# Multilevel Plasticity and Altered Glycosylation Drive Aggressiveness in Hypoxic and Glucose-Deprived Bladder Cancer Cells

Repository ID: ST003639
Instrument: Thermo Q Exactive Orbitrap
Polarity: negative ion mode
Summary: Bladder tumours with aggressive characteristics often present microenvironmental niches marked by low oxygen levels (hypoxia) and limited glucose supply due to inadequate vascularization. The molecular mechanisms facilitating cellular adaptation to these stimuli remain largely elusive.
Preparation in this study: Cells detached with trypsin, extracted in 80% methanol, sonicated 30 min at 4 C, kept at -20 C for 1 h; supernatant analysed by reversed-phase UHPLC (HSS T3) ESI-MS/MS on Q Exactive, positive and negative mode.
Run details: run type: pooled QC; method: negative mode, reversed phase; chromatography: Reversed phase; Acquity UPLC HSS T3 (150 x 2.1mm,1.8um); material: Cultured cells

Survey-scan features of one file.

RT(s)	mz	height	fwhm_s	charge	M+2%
269	285.910	8.2e4	47	-	-
269	193.911	7.3e4	50	-	-
269	171.871	7.0e4	29	-	-
269	313.822	6.4e4	13	-	-
269	149.912	6.1e4	10	-	-
271	165.040	7.4e4	13	-	-
271	371.870	6.8e4	8	-	-
272	338.890	1.6e5	198	-	-
272	227.129	7.9e4	8	-	-
273	314.819	2.2e5	185	-	-
273	177.966	8.8e4	73	-	-
273	101.924	7.0e4	73	-	-
273	375.817	6.9e4	25	-	-
273	169.874	6.7e4	12	-	-
273	178.920	6.5e4	8	-	-
275	152.035	6.2e5	9	-	-
275	334.865	9.4e4	203	-	-
275	230.987	7.9e4	5	-	-
275	387.843	7.3e4	52	-	-
275	358.974	7.2e4	59	-	-
275	246.966	5.9e4	13	-	-
276	466.818	4.5e5	194	-	-
276	491.121	3.5e5	8	-	-
276	354.868	1.9e5	173	-	-
276	486.790	5.7e4	8	-	-
277	434.869	1.8e5	195	-	-
277	324.865	1.2e5	173	-	-
277	341.848	1.1e5	182	-	-
277	274.892	8.2e4	97	-	-
277	178.986	7.7e4	29	-	-
277	246.887	6.1e4	8	-	-
277	174.894	5.7e4	30	-	-
279	483.808	1.1e5	186	-	-
279	283.876	8.2e4	121	-	-
279	222.864	7.1e4	9	-	-
280	465.821	1.8e5	187	-	-
280	191.929	1.5e5	260	-	-
280	314.829	1.4e5	234	-	-
280	292.892	1.3e5	152	-	-
280	175.873	1.2e5	253	-	-
280	339.840	1.1e5	269	-	-
280	169.907	7.9e4	142	-	-
280	296.949	6.3e4	21	-	-
280	272.960	6.2e4	16	-	-
280	216.854	5.5e4	9	-	-
280	199.899	5.4e4	16	-	-
281	287.800	2.3e5	202	-	-
281	266.886	1.3e5	271	-	-
281	333.208	1.2e5	5	-	-
281	451.144	1.1e5	5	-	-
281	290.935	8.2e4	183	-	-
281	163.839	6.3e4	9	-	-
283	340.837	4.2e5	260	-	-
283	327.849	2.2e5	200	-	-
283	102.922	1.6e5	374	-	-
283	327.046	7.2e4	5	-	-
283	238.859	6.7e4	11	-	-
283	326.905	5.7e4	29	-	-
284	254.942	8.8e4	81	-	-
284	124.983	7.2e4	35	-	-
284	522.775	6.7e4	22	-	-
284	333.793	6.4e4	29	-	-
284	389.893	6.3e4	34	-	-
285	310.859	6.7e5	204	-	-
285	278.854	1.6e5	237	-	-
285	317.881	7.6e4	25	-	-
285	424.785	5.8e4	41	-	-
287	293.905	2.0e5	248	-	-
287	225.909	1.2e5	198	-	-
287	353.235	1.2e5	7	-	-
287	341.837	6.7e4	47	-	-
287	332.796	5.5e4	17	-	-
288	172.958	5.3e5	453	-	-
288	450.846	3.2e5	199	-	-
288	196.926	1.2e5	256	-	-
288	222.900	7.7e4	90	-	-
288	226.945	7.6e4	25	-	-
288	173.957	7.3e4	9	-	-
288	316.870	5.6e4	10	-	-
289	230.883	5.4e5	321	-	-
289	359.995	1.3e5	8	-	-
289	328.837	7.9e4	96	-	-
289	214.872	7.8e4	12	-	-
289	123.008	7.4e4	58	-	-
289	178.920	6.8e4	38	-	-
289	240.830	6.3e4	18	-	-
289	171.871	6.1e4	25	-	-
290	370.870	5.5e5	198	-	-
290	229.145	4.2e5	8	-	-
290	184.876	1.8e5	330	-	-
290	80.974	7.2e4	31	-	-
292	257.902	5.3e5	182	-	-
292	212.916	1.3e5	200	-	-
292	241.145	1.3e5	8	-	-
292	176.969	6.3e4	20	-	-
292	297.932	5.4e4	14	-	-
292	157.863	5.2e4	18	-	-
293	307.868	5.8e5	273	-	-
293	241.911	2.0e5	199	-	-
293	214.891	1.2e5	39	-	-
293	397.028	1.1e5	7	-	-
293	308.886	7.5e4	33	-	-
293	538.749	7.5e4	43	-	-
293	222.864	7.0e4	21	-	-
293	192.910	6.6e4	24	-	-
293	285.910	5.7e4	9	-	-
294	232.880	2.0e5	327	-	-
294	369.843	1.0e5	144	-	-
294	322.892	1.0e5	115	-	-
296	256.193	1.7e5	7	-	-
296	309.862	1.1e5	202	-	-
296	296.884	6.1e4	9	-	-
297	387.860	9.8e4	154	-	-
297	290.804	7.4e4	32	-	-
297	217.866	5.2e4	9	-	-
298	197.020	1.8e5	7	-	-
298	277.916	9.0e4	175	-	-
298	192.950	8.9e4	111	-	-
298	103.039	7.9e4	335	-	-
300	176.961	1.6e5	13	-	-
300	288.807	9.8e4	201	-	-
300	296.841	7.0e4	26	-	-
300	313.822	6.1e4	28	-	-
301	224.980	1.3e5	8	-	-
301	242.909	1.3e5	273	-	-
301	148.942	8.1e4	56	-	-
301	311.860	6.4e4	8	-	-
301	216.854	6.3e4	12	-	-
302	127.112	1.1e5	7	-	-
302	248.016	7.6e4	7	-	-
304	183.103	7.1e5	8	-	-
304	215.166	1.7e5	11	-	-
304	276.898	9.0e4	198	-	-
304	418.896	7.5e4	60	-	-
304	362.875	6.9e4	18	-	-
305	139.112	1.8e5	8	-	-
305	115.076	1.1e5	283	-	-
306	179.071	1.7e5	7	-	-
306	314.198	1.1e5	5	-	-
306	367.013	1.1e5	5	-	-
306	213.150	8.9e4	8	-	-
306	316.870	7.2e4	21	-	-
306	249.870	7.0e4	24	-	-
308	338.920	1.0e5	162	-	-
308	534.806	8.5e4	128	-	-
308	449.849	7.9e4	86	-	-
308	337.893	7.9e4	66	-	-
308	263.878	7.7e4	18	-	-
308	372.990	6.9e4	39	-	-
308	169.887	6.8e4	20	-	-
308	351.041	5.6e4	7	-	-
309	385.846	2.4e5	264	-	-
309	227.129	2.1e5	8	-	-
309	164.934	6.3e4	28	-	-
310	297.172	4.2e5	9	-	-
310	246.887	9.4e4	38	-	-
311	310.903	7.3e4	50	-	-
311	235.961	7.0e4	10	-	-
313	237.887	4.2e5	93	-	-
313	220.896	2.9e5	194	-	-
313	238.916	2.3e5	301	-	-
313	213.917	1.2e5	226	-	-
313	214.891	1.2e5	35	-	-
313	199.134	1.1e5	47	-	-
313	360.841	9.6e4	120	-	-
313	216.885	9.1e4	163	-	-
313	175.951	8.5e4	77	-	-
313	375.817	7.1e4	22	-	-
313	313.831	5.9e4	10	-	-
314	630.201	4.8e5	8	1	-
314	614.228	3.6e5	8	-	-
314	424.249	3.5e5	8	-	-
314	187.134	2.9e5	8	-	-
314	188.895	2.4e5	284	-	-
314	176.961	1.7e5	7	-	-
314	536.231	1.1e5	7	-	-
314	182.905	5.9e4	16	-	-
314	326.905	5.8e4	7	-	-
315	226.913	1.0e5	207	-	-
315	150.915	9.4e4	166	-	-
315	311.871	8.6e4	116	-	-
315	176.969	6.7e4	21	-	-
315	99.008	6.6e4	13	-	-
315	163.872	6.3e4	9	-	-
317	518.834	8.4e4	47	-	-
317	174.894	5.6e4	16	-	-
318	176.961	1.7e5	22	-	-
318	405.865	9.5e4	198	-	-
319	351.219	3.8e5	7	-	-
319	166.051	2.3e5	9	-	-
319	315.183	1.2e5	5	-	-
319	198.908	8.8e4	50	-	-
319	322.918	7.6e4	59	-	-
319	163.951	6.6e4	12	-	-
321	215.010	1.1e5	418	-	-
321	211.134	8.5e4	16	-	-
321	267.849	8.5e4	99	-	-
321	165.940	8.0e4	58	-	-
321	144.923	6.0e4	16	-	-
321	311.859	5.8e4	5	-	-
